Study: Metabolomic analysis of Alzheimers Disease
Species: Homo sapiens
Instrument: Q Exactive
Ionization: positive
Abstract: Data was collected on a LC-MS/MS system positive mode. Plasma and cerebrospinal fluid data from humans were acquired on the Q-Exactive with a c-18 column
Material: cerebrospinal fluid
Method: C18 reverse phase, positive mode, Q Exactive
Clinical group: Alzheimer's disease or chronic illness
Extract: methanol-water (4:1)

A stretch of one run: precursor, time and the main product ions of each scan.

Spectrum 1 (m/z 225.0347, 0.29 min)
62.9825 7
80.9485 7
82.9455 7
88.0876 4
90.9774 4
96.9223 86
98.9195 100
104.9928 29
106.9510 4
110.0694 3
116.9926 7
135.0030 3
137.0688 40
138.0526 29
155.0794 7
164.9206 28
165.0993 3
166.9157 3
180.0764 3
194.0899 13
207.0244 7
207.1241 12
225.0350 26

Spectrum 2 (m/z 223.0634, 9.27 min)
78.0121 4
91.0580 7
193.8827 4
207.0319 11
223.0637 100

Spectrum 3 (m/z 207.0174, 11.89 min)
115.9643 100
116.9721 7
133.9747 50
156.9906 6
165.9909 8
184.0015 14

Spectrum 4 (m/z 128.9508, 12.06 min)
59.9311 13
69.9344 6
77.0018 6
85.0075 55
86.0070 100
87.9449 3
87.9563 2
94.0127 7
95.0122 12
97.0082 2
97.0161 3
105.9552 3
111.9688 24
118.9676 11
122.0196 40
123.9658 5
